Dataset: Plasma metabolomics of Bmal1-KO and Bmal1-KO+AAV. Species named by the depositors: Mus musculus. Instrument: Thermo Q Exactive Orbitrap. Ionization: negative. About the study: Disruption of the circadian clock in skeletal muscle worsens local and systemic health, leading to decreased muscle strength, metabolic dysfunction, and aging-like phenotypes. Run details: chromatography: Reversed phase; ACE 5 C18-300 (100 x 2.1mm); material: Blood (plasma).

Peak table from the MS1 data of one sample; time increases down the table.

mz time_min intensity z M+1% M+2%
299.259 14.47 1.1e5 1 21 -
829.578 14.48 1.3e5 - - -
102.956 14.50 1.0e5 - - -
898.577 14.51 8.8e4 - - -
857.608 14.52 1.2e5 - - -
381.231 14.53 9.1e4 1 17 -
828.575 14.55 2.5e5 - - -
299.259 14.59 3.0e5 1 20 2
347.259 14.61 1.4e5 1 21 -
548.296 14.64 2.8e5 1 28 7
397.259 14.65 9.4e4 1 23 -
636.348 14.69 3.9e5 1 36 7
558.333 14.70 1.1e5 1 29 32
295.227 14.70 3.0e5 1 18 -
299.259 14.71 1.6e5 1 24 -
339.199 14.74 6.7e5 1 24 -
506.324 14.74 1.9e5 1 30 -
180.899 14.76 1.0e5 - - -
594.377 14.80 3.3e5 1 32 7
297.243 14.80 1.1e5 1 21 -
231.931 14.80 1.1e5 - - -
856.604 14.81 2.7e5 - - -
115.040 14.81 1.3e5 - - -
205.159 14.81 2.8e5 1 16 -
102.948 14.81 1.3e5 - - -
879.594 14.81 1.2e5 - - -
171.102 14.81 1.0e5 1 11 -
270.134 14.82 1.9e5 - - -
129.056 14.82 1.3e5 - - -
157.087 14.82 1.1e5 1 10 -
143.071 14.82 8.9e4 - - -
704.334 14.86 1.2e5 1 33 11
508.334 14.87 5.8e5 1 28 -
714.290 14.87 9.4e4 - - -
466.329 14.88 2.2e5 1 26 -
559.338 14.88 1.2e5 - - -
558.333 14.90 4.3e5 - - -
560.329 14.91 1.7e5 - - -
249.185 14.92 1.3e5 1 24 -
165.040 14.94 9.6e4 - - -
239.059 14.95 3.0e5 - - -
347.186 14.97 1.7e5 1 26 -
662.364 14.99 1.3e5 1 35 -
132.868 15.00 1.6e5 - - -
134.865 15.03 1.5e5 - - -
447.274 15.04 2.2e5 1 29 6
146.923 15.05 9.1e4 - - -
275.201 15.07 1.4e5 1 19 -
180.973 15.08 1.9e5 - - -
325.217 15.08 1.1e5 1 23 -
249.149 15.10 5.3e5 1 15 -
263.165 15.11 2.0e5 1 16 -
129.976 15.15 1.1e5 - - -
87.008 15.15 1.4e5 - - -
248.960 15.15 1.2e5 - - -
136.910 15.15 9.8e4 - - -
423.275 15.17 3.3e5 1 29 -
180.899 15.17 1.1e5 - - -
580.338 15.20 9.0e4 1 37 -
297.243 15.21 1.1e5 1 18 -
271.227 15.23 2.1e5 1 20 -
389.246 15.25 5.6e5 1 23 33
269.212 15.27 9.4e4 1 18 -
361.202 15.28 1.8e5 1 26 -
449.290 15.30 1.1e5 1 32 -
554.382 15.31 9.8e4 - - -
367.227 15.32 1.2e5 1 24 -
250.144 15.36 5.2e5 1 15 1
489.277 15.41 4.0e5 1 32 6
399.274 15.42 5.5e5 1 27 4
389.246 15.42 1.4e5 1 21 32
297.243 15.43 1.8e5 1 21 -
369.204 15.45 4.3e5 1 24 4
325.217 15.45 1.9e5 1 23 -
87.008 15.47 1.1e5 - - -
582.377 15.54 6.3e5 1 33 7
425.290 15.58 8.8e4 1 24 -
345.204 15.58 7.1e5 1 19 3
423.147 15.58 1.1e5 1 22 33
313.238 15.66 1.0e5 1 23 -
878.590 15.75 2.2e5 1 54 -
239.059 15.78 2.4e5 - - -
313.078 15.78 1.0e5 1 26 14
373.238 15.85 9.0e4 1 34 -
363.209 15.85 1.0e5 1 28 34
677.454 15.85 2.3e5 1 48 13
463.207 15.85 1.6e5 1 29 -
655.472 15.85 1.6e5 1 49 11
473.163 15.85 1.1e5 1 28 32
283.242 15.86 1.0e5 1 26 -
473.282 15.86 1.7e5 1 32 -
295.188 15.92 1.7e5 1 16 -
227.201 15.92 1.1e5 1 13 -
375.274 15.94 1.2e5 1 22 -
303.232 15.95 4.9e5 1 21 3
399.146 16.04 8.8e4 1 21 37
321.204 16.05 5.8e5 1 18 2
187.097 16.07 9.2e4 - - -
391.261 16.08 3.6e5 - - -
349.238 16.08 1.7e5 1 23 -
439.207 16.08 1.6e5 1 24 -
629.454 16.09 2.9e5 1 48 12
393.259 16.09 1.1e5 - - -
659.525 16.09 3.1e5 1 46 10
607.472 16.09 1.1e5 1 46 -
449.162 16.10 1.1e5 - - -
397.235 16.23 1.4e5 1 26 -
622.408 16.29 1.2e5 1 37 8
401.290 16.33 3.6e5 1 24 5
635.524 16.34 1.5e5 1 41 14
391.262 16.34 1.3e5 1 26 29
117.019 16.34 4.1e5 - - -
582.458 16.34 1.8e5 - - -
145.050 16.34 1.1e5 - - -
559.472 16.34 4.5e5 1 43 11
486.398 16.34 2.5e5 1 36 -
581.454 16.35 4.2e5 - - -
415.207 16.35 2.8e5 - - -
425.162 16.35 1.8e5 1 27 37
375.220 16.36 9.2e4 1 25 -
742.538 16.36 1.2e5 - - -
309.279 16.43 9.5e4 - - -
283.264 16.46 5.7e5 1 19 2
351.251 16.47 3.4e5 1 22 -
299.259 16.54 1.1e5 1 21 -
397.235 16.58 3.2e5 1 24 4
355.264 16.62 6.8e5 1 27 4
826.560 16.66 1.4e5 1 52 -
373.235 16.68 1.7e5 1 26 -
367.263 16.70 5.0e5 1 28 4
313.078 16.77 1.8e5 1 27 16
165.040 16.77 1.3e5 - - -
832.598 16.79 6.9e5 - - -
820.561 16.80 9.1e4 - - -
833.602 16.81 1.7e5 - - -
899.581 16.82 1.7e5 - - -
113.989 16.86 9.7e4 - - -
159.102 16.87 1.3e5 - - -
157.011 16.87 4.9e5 1 5 -
173.118 16.87 3.0e5 - - -
115.920 16.88 5.2e5 - - -
144.923 16.88 4.4e5 - - -
100.933 16.88 2.1e5 - - -
145.087 16.88 1.8e5 - - -
99.925 16.88 1.5e5 1 13 -
75.008 16.89 1.2e5 - - -
142.996 16.89 9.5e4 - - -
187.134 16.90 1.1e5 1 12 -
129.976 16.90 1.0e5 - - -
117.055 16.90 1.5e5 - - -
305.248 16.93 4.5e5 1 22 3
180.973 16.93 2.1e5 - - -
399.251 16.94 1.2e5 1 27 -
103.040 16.95 1.5e5 - - -
102.956 16.96 1.1e5 - - -
171.027 16.98 9.2e4 - - -
898.578 16.99 3.3e5 - - -
131.071 16.99 1.7e5 - - -
248.960 16.99 1.4e5 - - -
192.928 17.00 9.1e4 - - -
117.928 17.00 1.8e5 1 8 -
146.923 17.00 1.1e5 - - -
118.004 17.02 1.8e5 1 6 -
122.036 17.02 1.3e5 1 7 3
131.035 17.02 1.2e5 1 5 6
108.020 17.02 9.4e4 - - -
124.015 17.02 9.0e4 1 3 -
90.009 17.02 5.2e5 - - -
83.024 17.02 4.3e5 1 3 -
120.020 17.02 3.2e5 1 5 -
80.001 17.02 2.6e5 1 4 -
116.025 17.02 2.2e5 1 5 -
89.014 17.02 1.7e5 - - -
93.009 17.02 1.6e5 1 6 -
92.025 17.02 1.5e5 1 4 3
103.017 17.02 1.1e5 - - -
106.041 17.02 1.1e5 - - -
73.016 17.13 3.4e5 - - -
